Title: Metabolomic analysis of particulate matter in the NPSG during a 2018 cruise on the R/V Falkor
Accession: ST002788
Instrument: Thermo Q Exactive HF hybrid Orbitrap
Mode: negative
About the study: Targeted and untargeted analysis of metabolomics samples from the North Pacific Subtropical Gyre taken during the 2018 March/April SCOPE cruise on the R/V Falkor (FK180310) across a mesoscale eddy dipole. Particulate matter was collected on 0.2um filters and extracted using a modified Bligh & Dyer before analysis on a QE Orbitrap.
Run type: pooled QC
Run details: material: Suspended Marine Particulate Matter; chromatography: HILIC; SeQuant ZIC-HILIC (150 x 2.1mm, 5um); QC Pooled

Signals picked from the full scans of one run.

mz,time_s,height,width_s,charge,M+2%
621.794,1241,8.9e5,31,-,-
61.001,1241,8.5e5,4,-,-
61.996,1242,9.1e5,499,-,-
450.842,1242,7.7e5,52,-,-
416.843,1243,3.9e6,58,-,-
456.835,1244,2.2e6,51,-,-
204.913,1245,2.0e6,41,-,-
61.001,1245,1.3e6,89,-,-
106.040,1245,8.3e6,10,1,-
120.056,1245,1.0e6,10,-,-
92.024,1245,8.3e5,15,-,-
131.035,1245,7.9e5,10,-,-
118.040,1246,7.9e5,9,-,-
522.807,1247,1.8e6,58,-,-
178.933,1247,1.4e6,44,-,-
244.906,1248,3.3e6,51,-,-
556.806,1249,7.5e5,19,-,-
310.878,1250,3.4e6,59,-,-
503.824,1250,7.7e5,39,-,-
84.990,1253,2.0e6,44,-,-
60.983,1253,1.2e6,18,-,-
562.800,1253,1.2e6,51,-,-
840.700,1253,1.2e6,35,-,-
628.771,1253,1.6e6,59,1,-
673.767,1253,1.3e6,55,-,-
96.987,1255,3.9e6,60,-,-
60.983,1257,9.2e5,8,-,-
83.024,1259,3.7e6,8,-,-
68.013,1259,1.8e6,9,-,-
145.051,1259,1.4e6,8,-,-
136.051,1259,1.2e6,6,-,-
122.035,1259,1.1e6,5,-,-
66.009,1259,1.1e6,5,-,-
107.024,1259,9.0e5,8,-,-
124.051,1259,7.3e5,5,-,-
355.873,1261,2.8e6,60,-,-
375.870,1263,2.5e6,58,1,-
567.802,1264,1.2e6,54,-,-
228.932,1265,9.5e7,87,1,-
162.959,1265,9.0e7,90,-,-
188.939,1265,3.2e7,91,-,-
408.855,1265,3.7e6,58,-,-
61.002,1265,7.8e5,4,-,-
150.962,1266,1.9e6,85,-,-
296.908,1266,1.2e6,75,-,-
495.837,1267,2.4e6,82,-,-
272.922,1268,5.2e6,86,-,-
163.963,1268,1.3e6,85,-,-
164.964,1269,1.1e6,88,-,-
60.967,1269,8.8e5,5,-,-
335.900,1274,2.8e6,75,-,-
726.749,1274,1.0e6,21,-,-
694.807,1274,9.4e5,20,-,-
60.983,1274,9.2e5,7,-,-
747.790,1274,7.3e5,28,-,-
348.388,1275,4.4e6,55,-,-
772.747,1275,9.8e5,19,-,-
140.977,1276,4.8e6,80,-,-
206.950,1276,4.7e6,81,-,-
96.987,1276,4.4e6,20,-,-
368.885,1276,2.3e6,42,-,-
560.818,1276,1.2e6,36,-,-
189.942,1276,7.9e5,90,-,-
646.791,1276,7.6e5,9,-,-
400.868,1277,1.1e8,68,-,-
334.897,1277,7.5e7,78,-,-
294.904,1277,6.6e7,79,1,-
347.886,1277,4.5e7,58,1,-
268.925,1277,3.6e7,78,1,2
440.861,1277,3.4e7,69,1,-
484.851,1277,6.8e6,61,-,-
202.952,1277,5.2e6,82,-,-
652.790,1277,2.6e6,58,-,-
526.828,1277,2.5e6,41,-,-
613.299,1277,1.9e6,31,-,-
507.836,1277,1.8e6,56,-,-
230.936,1277,1.5e6,80,-,-
633.295,1277,1.2e6,32,2,-
746.749,1277,1.1e6,31,-,-
693.763,1277,1.1e6,24,-,-
640.780,1277,1.0e6,34,-,-
580.312,1277,7.8e5,32,-,-
655.289,1277,7.5e5,32,-,-
587.798,1277,7.2e5,21,-,-
612.797,1278,3.2e7,46,-,-
718.762,1278,1.3e7,33,1,2
546.826,1278,1.3e7,68,1,-
665.780,1278,9.5e6,33,1,-
632.793,1278,7.8e6,33,1,-
312.915,1278,6.0e6,71,1,-
453.851,1278,5.2e6,40,-,-
190.955,1278,5.1e6,89,-,-
771.744,1278,4.9e6,29,-,-
468.856,1278,2.3e6,69,-,-
696.777,1278,1.8e6,33,-,-
732.094,1278,1.5e6,21,-,-
767.415,1278,1.5e6,19,-,-
719.264,1278,1.4e6,19,2,-
674.801,1278,1.4e6,15,-,-
758.751,1278,1.2e6,41,-,-
739.261,1278,1.2e6,15,2,-
772.246,1278,1.1e6,14,-,-
813.733,1278,1.0e6,21,-,-
779.732,1278,8.7e5,28,-,-
381.880,1278,7.5e5,49,-,-
314.900,1279,5.4e6,68,-,-
791.741,1279,3.9e6,22,1,-
802.742,1279,2.1e6,22,-,-
620.785,1279,1.7e6,21,-,-
760.752,1279,1.5e6,32,-,-
749.762,1279,1.3e6,34,-,-
473.861,1279,1.3e6,22,-,-
716.789,1279,1.2e6,19,-,-
462.869,1279,1.0e6,48,-,-
736.798,1279,7.6e5,15,-,-
80.011,1280,7.7e6,91,-,-
256.927,1280,4.7e6,82,-,-
537.833,1280,1.8e6,32,-,-
168.972,1280,9.6e5,64,-,-
84.990,1281,2.6e6,30,-,-
431.869,1281,1.9e6,30,-,-
295.406,1281,1.4e6,53,-,-
515.851,1281,1.0e6,24,-,-
614.801,1281,9.5e5,52,-,-
568.835,1282,2.0e6,29,-,-
707.769,1282,1.7e6,45,-,-
356.904,1282,1.7e6,63,-,-
754.084,1282,1.6e6,19,-,-
128.980,1282,1.2e6,45,-,-
769.772,1282,9.3e5,15,-,-
183.983,1282,9.0e5,28,-,-
420.864,1282,7.4e5,19,-,-
367.883,1283,4.2e7,58,-,-
506.833,1283,2.6e7,68,-,-
559.815,1283,1.1e7,35,-,-
106.040,1283,8.7e6,18,-,-
401.871,1283,5.8e6,59,1,-
401.370,1283,4.3e6,50,-,-
368.384,1283,3.9e6,57,-,-
844.723,1283,2.6e6,21,1,-
683.441,1283,2.1e6,19,-,-
643.798,1283,1.7e6,19,-,-
877.709,1283,1.2e6,28,-,-
60.983,1283,9.9e5,16,-,-
648.119,1283,7.3e5,13,-,-
685.776,1284,7.4e6,33,-,-
579.810,1284,5.9e6,35,1,-
362.892,1284,3.9e6,76,-,-
613.801,1284,2.6e6,41,-,-
663.807,1284,1.3e6,33,-,-
230.947,1284,1.1e6,70,-,-
508.849,1284,1.0e6,38,-,-
866.716,1284,7.7e5,9,-,-
738.758,1284,5.5e6,30,-,-
402.884,1284,3.1e6,69,-,-
789.405,1284,1.5e6,18,-,-
574.820,1284,7.4e5,42,-,-
100.985,1285,3.6e7,64,1,-
824.727,1285,1.9e7,33,1,5
654.788,1285,3.6e6,36,-,-
601.804,1285,2.8e6,45,-,-
590.816,1285,2.1e6,41,-,-
621.819,1285,1.8e6,29,-,-
560.317,1285,1.7e6,34,-,-
610.825,1285,1.4e6,19,-,-
440.886,1285,1.4e6,62,-,-
705.800,1285,1.0e6,19,-,-
652.817,1285,9.6e5,21,-,-
526.846,1285,9.2e5,23,-,-
724.774,1285,8.0e5,28,-,-
792.244,1285,7.9e5,19,-,-
144.975,1286,2.9e7,46,-,-
122.967,1286,2.8e7,93,-,-
184.967,1286,8.0e6,84,-,-
296.920,1286,4.5e6,69,-,-
378.886,1286,2.3e6,60,-,-
100.001,1286,1.5e6,27,-,-
165.973,1286,1.4e6,23,-,-
166.957,1287,1.6e7,94,-,-
60.008,1287,4.0e6,34,-,-
271.938,1287,3.9e6,19,-,-
205.966,1287,2.4e6,19,-,-
106.040,1290,9.5e6,8,-,-
311.931,1290,4.2e6,16,-,-
377.903,1290,3.2e6,16,-,-
417.895,1290,2.0e6,16,-,-
161.975,1290,1.6e6,21,-,-
245.959,1290,1.2e6,19,-,-
686.278,1291,1.7e6,31,-,-
92.024,1291,2.5e6,4,-,-
148.051,1291,1.3e6,7,-,-
123.019,1291,1.1e6,4,-,-
124.051,1291,9.8e5,6,-,-
105.045,1291,8.6e5,7,-,-
